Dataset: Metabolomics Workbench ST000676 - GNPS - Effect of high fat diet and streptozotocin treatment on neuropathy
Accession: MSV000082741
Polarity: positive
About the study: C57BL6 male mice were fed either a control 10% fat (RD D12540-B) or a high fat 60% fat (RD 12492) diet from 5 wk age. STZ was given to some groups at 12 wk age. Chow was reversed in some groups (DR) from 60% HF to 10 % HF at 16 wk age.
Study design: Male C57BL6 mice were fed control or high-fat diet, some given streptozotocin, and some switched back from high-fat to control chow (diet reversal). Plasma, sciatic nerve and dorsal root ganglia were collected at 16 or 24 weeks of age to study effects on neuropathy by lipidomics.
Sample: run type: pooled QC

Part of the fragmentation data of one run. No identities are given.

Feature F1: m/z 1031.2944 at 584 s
69.0458;49
684.2850;10
795.6705;11
821.6537;21
822.4751;11
897.6812;15
936.5233;38
936.5652;109
954.5997;60
966.5738;16
971.6967;47
996.6704;34
1014.7029;12
1031.2869;999

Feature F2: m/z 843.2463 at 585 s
543.4430;63
544.4434;79
545.4564;781
546.4608;999
547.4698;199
548.4730;291
571.4706;185
572.4706;287
598.4861;69
599.5051;412
600.5077;597
808.6919;66
825.6968;112
826.6998;610

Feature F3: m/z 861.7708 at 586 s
549.4893;504
550.4906;999
576.5074;92
577.5229;80
578.5291;149
844.7134;339

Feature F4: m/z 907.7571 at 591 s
59.0618;16
88.1114;6
549.4780;12
578.5145;6
592.5282;6
605.5470;7
620.5366;6
822.6801;20
847.6516;137
848.6689;8
849.6951;13
889.8281;8
890.7321;9
907.7570;999

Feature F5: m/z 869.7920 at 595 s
547.4728;155
548.4772;263
571.4725;293
572.4769;544
573.4891;489
574.4927;882
575.5054;258
576.5076;470
595.4740;232
596.4771;507
597.4895;202
598.4930;472
600.5072;171
852.7191;999

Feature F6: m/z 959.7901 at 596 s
59.0620;36
597.4789;8
825.6843;13
827.6693;9
874.6962;45
874.7324;12
899.6958;151
900.6750;15
901.7100;80
959.7908;999

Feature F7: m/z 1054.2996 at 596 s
207.0322;12
221.0841;52
281.0520;85
295.1036;25
341.0180;33
355.0713;186
369.1237;17
415.0384;26
429.0902;120
503.1090;113
577.1280;38
1037.2758;53
1050.9370;10
1054.3003;999

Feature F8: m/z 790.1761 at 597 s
184.0699;310
490.4880;443
491.3976;257
491.4163;560
492.5184;364
493.4133;280
493.5155;421
495.4422;492
517.4260;749
551.4949;999
551.5300;508
573.4922;486
575.5059;303
772.7476;526

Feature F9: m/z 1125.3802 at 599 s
88.1114;87
219.1783;41
823.6740;76
847.6597;36
847.6948;103
847.7536;63
849.6544;35
899.7104;82
900.7383;63
949.7329;148
1047.7272;23
1081.6326;32
1107.9662;32
1125.3756;999

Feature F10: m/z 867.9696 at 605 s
523.4753;999
549.4868;113
564.8052;63
565.8129;58
577.5159;65
579.5170;81
580.5506;83
595.4742;290
597.4908;91
601.5143;76
611.8778;91
612.8781;62
623.5035;237
851.6999;208

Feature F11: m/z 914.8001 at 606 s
88.1125;49
577.5212;29
601.5213;39
603.5358;689
605.5504;59
615.4990;37
897.7565;179
914.7895;999

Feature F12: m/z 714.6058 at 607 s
161.1311;49
367.3340;167
369.3523;999
385.3486;145
714.6028;827

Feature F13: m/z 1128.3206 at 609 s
207.0318;9
221.0838;38
281.0513;50
295.1034;20
341.0187;28
355.0710;134
369.1213;17
415.0352;15
429.0901;148
503.1071;58
577.1265;19
651.1461;11
1111.2968;52
1128.3218;999

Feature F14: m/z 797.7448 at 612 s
495.4419;25
496.4395;60
497.4438;91
498.4533;54
522.4615;59
523.4667;109
524.4710;109
525.4813;48
526.4853;30
551.4971;70
552.5022;58
579.5226;49
580.5305;54
797.7360;999

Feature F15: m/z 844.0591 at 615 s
261.2203;168
523.4615;416
545.4630;228
547.4754;999
551.4987;229
571.4946;217
573.4883;436
575.5198;156
577.5038;335
579.5324;125
597.5026;175
599.5156;223
605.5663;320
827.6832;150

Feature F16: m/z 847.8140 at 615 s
547.4731;520
548.4758;739
549.4874;764
550.4902;999
551.5034;115
552.5088;197
573.4880;655
574.4911;960
575.5036;562
576.5062;854
578.5239;120
601.5201;431
602.5232;799
830.7327;521

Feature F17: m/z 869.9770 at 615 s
523.4676;422
548.4745;205
549.4908;746
550.4895;243
551.5071;999
573.4882;472
574.4966;255
575.5034;430
576.5067;171
596.4995;162
597.4901;835
599.5034;248
602.5189;220
853.7315;658

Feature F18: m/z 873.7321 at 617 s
263.2368;104
573.4878;354
574.4909;485
575.5016;724
576.5054;920
577.5186;378
578.5211;385
599.5023;610
600.5062;832
601.5207;227
602.5207;390
838.7388;190
856.7476;999
870.9890;90

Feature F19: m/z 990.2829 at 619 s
281.0565;102
282.0558;80
341.0229;176
342.0214;126
355.0709;417
371.1021;471
372.1101;109
429.0896;199
445.1205;172
446.1360;138
904.7377;109
905.7316;391
905.7642;508
990.2853;999

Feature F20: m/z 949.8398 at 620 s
576.5057;151
601.5223;593
602.5250;999
603.5354;457
604.5391;754
626.5189;168
627.5311;180
628.5399;324
649.5209;284
650.5247;659
651.5325;163
652.5398;331
676.5395;172
932.7825;832

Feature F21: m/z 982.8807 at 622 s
102.1283;232
982.8824;999

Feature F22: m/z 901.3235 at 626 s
578.5240;105
579.5275;132
580.5243;58
601.5201;975
602.5244;999
603.5361;528
604.5398;547
627.5239;50
883.7699;77
884.7773;260

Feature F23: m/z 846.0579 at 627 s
546.5687;347
547.4803;997
549.4834;999
549.5128;434
573.4614;577
573.4957;514
575.4917;705
575.5064;654
575.5160;534
600.5151;363
601.5084;773
601.5601;364
758.5508;591
758.5769;817

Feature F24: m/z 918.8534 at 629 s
612.8881;127
613.8925;999
614.8965;690
615.9014;89
918.8520;125

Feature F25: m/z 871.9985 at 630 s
551.4971;338
572.5689;157
573.4845;346
574.5881;138
575.5143;999
576.5033;296
577.5176;230
597.4833;131
598.4897;131
599.5007;633
600.5247;235
854.7526;289
854.8361;144
855.7451;265

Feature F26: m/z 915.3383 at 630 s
609.8680;76
610.8747;607
611.8806;627
612.8870;454
613.8932;190
614.8975;30
915.3352;999

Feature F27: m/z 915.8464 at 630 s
610.8745;262
611.8805;999
612.8869;898
613.8922;439
614.8951;59

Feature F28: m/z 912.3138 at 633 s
264.2689;96
287.2373;66
591.5356;659
607.8565;144
608.8610;213
609.8676;231
610.8750;112
611.8810;84
613.5215;155
614.6243;113
625.5170;164
894.8690;725
895.7711;184
912.3182;999

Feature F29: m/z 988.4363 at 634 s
88.1126;87
830.7216;32
905.7531;25
906.7618;523
930.7513;24
988.4286;999

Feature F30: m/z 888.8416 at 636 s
263.2372;45
575.5043;186
577.5199;81
587.5046;121
589.5193;999
591.5342;907
601.5198;894
603.5354;380
615.5356;272
853.7650;43
871.7776;242

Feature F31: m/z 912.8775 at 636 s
264.2682;143
565.5189;132
591.5364;294
599.5098;69
609.8693;87
613.5230;83
614.6237;135
615.5353;129
625.5151;87
630.6168;193
632.6317;999
830.7324;207
894.8666;483
895.7751;141

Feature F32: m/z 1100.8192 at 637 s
281.0451;122
341.0213;69
355.0722;307
356.0778;88
371.1020;286
372.1018;146
429.0970;127
445.1075;88
445.1255;157
503.1183;118
850.7932;92
855.7426;92
1047.7236;147
1100.8296;999

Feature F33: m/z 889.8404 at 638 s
576.5076;182
588.5080;107
589.5215;514
590.5253;999
591.5380;436
592.5388;889
601.5192;382
602.5235;820
603.5392;149
604.5415;265
615.5383;109
616.5399;269
871.8716;573
872.7832;233

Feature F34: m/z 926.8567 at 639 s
203.1792;86
269.2268;96
287.2375;163
339.2901;90
341.3059;95
577.5181;70
579.5357;43
603.5368;150
605.5516;999
625.5219;441
627.5369;470
653.5521;100
909.7950;357

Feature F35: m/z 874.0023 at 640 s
573.4856;164
574.4896;265
575.5021;999
576.5125;945
577.5215;668
599.4919;90
599.5166;156
600.5111;768
601.5245;618
602.5145;164
602.5436;100
856.7563;497
856.8629;120
857.7718;103

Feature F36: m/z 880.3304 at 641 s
576.5072;50
577.5157;200
578.5228;554
579.5278;999
580.5311;983
581.5350;410
582.5449;79
603.5380;51
604.5387;258
605.5428;628
606.5475;679
607.5494;253

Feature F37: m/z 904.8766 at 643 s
575.5030;53
577.5130;40
601.5206;152
602.5244;468
603.5308;718
604.5391;904
605.5427;999
606.5556;421
607.5585;472
630.5540;62
631.5618;105
887.8014;243
901.9348;46

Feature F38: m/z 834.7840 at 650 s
535.5098;126
537.5250;607
561.5239;999
563.5406;127
575.5026;170
589.5605;57
817.7666;141
834.7914;929

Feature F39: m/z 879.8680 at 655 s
577.5191;521
578.5227;944
579.5354;524
580.5378;954
605.5508;510
606.5544;999
862.7900;48

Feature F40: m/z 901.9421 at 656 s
577.5178;74
578.5231;164
601.5154;536
602.5249;999
602.6272;348
603.5349;580
604.5405;587
605.5490;70
606.5574;151
627.5241;118
628.5470;84
866.7809;58
884.7763;335
884.8868;133

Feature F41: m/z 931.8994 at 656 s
576.5079;70
601.5203;274
602.5238;478
603.5359;267
604.5391;472
606.5546;141
629.5507;168
630.5567;337
631.5672;520
632.5709;999
633.5839;302
634.5866;603
658.5867;135
914.8309;262

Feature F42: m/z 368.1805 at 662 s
88.1128;999
89.1163;428
90.1183;61

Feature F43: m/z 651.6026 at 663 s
81.0706;24
161.1312;12
243.2106;16
259.2412;14
301.2861;11
363.3271;155
369.3543;270
375.3281;35
633.6285;21
651.6044;999

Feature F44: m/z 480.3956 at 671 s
88.1122;772
89.1161;263
90.1201;44
167.9929;169
445.3292;103
462.2535;154
478.8831;43
480.3961;999

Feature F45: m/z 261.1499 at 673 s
81.0701;363
98.9713;701
98.9791;393
99.9772;403
109.1025;420
118.9724;219
124.0802;224
133.0983;348
139.0148;119
140.9753;717
142.0330;360
158.9974;635
201.0759;999
243.1208;157

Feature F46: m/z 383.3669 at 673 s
301.1409;999
383.3638;549

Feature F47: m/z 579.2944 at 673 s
301.1407;999
579.2922;208

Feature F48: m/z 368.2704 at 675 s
88.1128;999
89.1163;515
90.1194;59
199.9695;40
323.3145;74
368.2715;619

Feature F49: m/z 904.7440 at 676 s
577.5181;54
603.5303;685
604.5385;120
605.5500;999
607.5663;79
631.5695;102
887.8097;64
904.7321;318

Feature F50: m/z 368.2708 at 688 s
88.1129;999
89.1161;473
90.1192;83
323.3145;42
368.2707;515

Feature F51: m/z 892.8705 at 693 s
563.5409;34
575.3733;33
577.5238;84
591.5670;201
593.5858;566
605.5513;53
619.5980;696
621.6165;49
647.6358;103
827.6626;149
857.7134;168
875.7191;36
875.8383;131
892.8610;999

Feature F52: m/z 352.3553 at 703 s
74.0972;999
352.3571;751

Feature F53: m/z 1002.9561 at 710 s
603.5352;125
701.6452;35
703.6580;232
705.6760;40
729.6773;18
1002.9437;999

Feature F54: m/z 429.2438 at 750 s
88.1138;28
102.1287;20
149.0973;12
163.1088;12
165.0901;219
177.0907;13
191.1062;17
205.1245;28
219.1370;12
301.1477;11
371.1677;17
383.3312;45
385.0144;12
429.2407;999
